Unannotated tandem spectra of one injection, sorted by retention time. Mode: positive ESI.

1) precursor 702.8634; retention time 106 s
430.913/4 362.926/16 294.938/6 226.951/100 158.964/15
90.977/11

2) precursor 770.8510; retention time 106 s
430.914/9 362.926/21 294.937/4 226.951/100 158.964/14
90.977/10

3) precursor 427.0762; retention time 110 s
427.075/17 351.059/7 333.049/4 321.086/4 321.049/42
291.038/23 279.039/56 273.029/11 265.024/16 261.028/100
247.012/4 243.017/14 237.028/6 231.017/4 219.017/12
201.007/12 189.007/10 170.997/14 158.997/7

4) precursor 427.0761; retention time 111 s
427.076/20 386.145/22 351.058/6 321.048/28 291.040/21
279.038/52 273.028/8 265.023/16 261.028/100 243.017/16
237.029/7 224.091/27 219.018/15 201.007/14 189.006/13
178.086/15 170.997/8 158.996/7

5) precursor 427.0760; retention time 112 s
427.075/15 386.143/9 381.067/5 336.360/8 336.323/5
321.051/27 318.987/6 291.038/16 279.039/50 273.030/6
265.024/12 261.028/100 243.017/18 237.028/9 224.091/10
219.018/12 201.007/9 189.007/14 178.087/6 170.996/6
158.997/5 110.977/5

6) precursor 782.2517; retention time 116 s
611.159/9 449.107/26 305.065/100 287.055/41 179.034/13
154.086/25 137.060/40 137.023/54

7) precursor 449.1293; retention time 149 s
449.126/96 425.511/6 367.656/5 336.346/11 336.309/6
287.055/100 260.016/4 245.063/27 227.053/98

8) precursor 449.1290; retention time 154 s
449.127/100 425.519/6 387.936/5 342.118/5 336.313/11
287.051/89 245.062/43 227.052/50 203.051/8 185.042/7
171.803/5 64.039/4

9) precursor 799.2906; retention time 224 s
799.293/11 460.148/4 437.133/100 419.122/70 273.102/5
255.089/5

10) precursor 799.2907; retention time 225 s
799.296/11 460.149/6 437.133/100 419.122/86 255.091/6
158.997/5

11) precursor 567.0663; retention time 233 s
548.898/7 521.061/21 495.080/18 477.072/67 403.054/44
401.112/7 399.099/8 385.044/31 355.034/35 337.023/100
336.278/8 336.233/15 333.028/11 319.014/9 237.028/17
219.018/19 210.991/16 207.064/9 192.981/11 111.021/6
52.937/5

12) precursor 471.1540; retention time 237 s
471.155/16 443.158/21 425.148/100 365.127/45 341.127/25
323.116/86 305.105/25 281.107/6 263.096/8 177.008/8
158.996/11 98.976/5

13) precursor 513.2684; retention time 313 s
513.265/62 478.381/5 351.214/100 336.396/12 336.361/9
207.065/6 194.802/5 89.105/4

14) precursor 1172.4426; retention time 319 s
745.781/5 369.119/11 336.306/10 207.065/100 175.040/9
145.050/7 127.040/8

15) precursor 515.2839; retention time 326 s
515.282/52 353.229/100 177.054/15

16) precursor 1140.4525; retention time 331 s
749.948/5 747.078/5 745.779/6 646.561/5 588.882/5
394.095/5 369.117/11 353.179/5 339.073/5 295.046/5
218.931/5 207.065/100 191.143/42 175.040/11 147.117/4
137.096/5 133.101/17

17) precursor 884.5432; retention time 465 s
884.543/100 856.546/3 852.514/7 608.257/13 607.254/19
606.246/30 605.239/33 580.262/2 579.258/2 574.222/4
562.257/7 548.236/10 547.234/18 546.223/3 545.218/33
534.225/8 533.218/17 530.233/3 517.222/2 506.230/3
474.205/3 473.196/2

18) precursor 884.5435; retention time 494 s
884.543/100 856.544/2 852.518/7 608.258/11 607.255/13
606.246/29 605.239/34 594.282/2 574.219/4 573.210/2
562.257/6 548.237/8 547.233/16 546.224/3 545.218/32
534.224/9 533.217/16 530.235/2 517.223/3 506.231/2
474.203/3 473.196/2

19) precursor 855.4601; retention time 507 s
855.458/100 648.586/7 618.265/9 617.231/14 599.219/93
595.248/19 577.310/7 577.233/89 477.437/6 342.308/7
341.024/8 335.260/12 335.190/7 317.178/14 316.214/6
313.275/17 300.992/20 283.019/14 282.981/30 282.949/6
201.007/10 178.069/6

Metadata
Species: Aechmea nudicaulis
MS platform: Orbitrap Fusion
This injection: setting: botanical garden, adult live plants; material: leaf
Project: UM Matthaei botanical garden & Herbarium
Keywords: Plant peptides
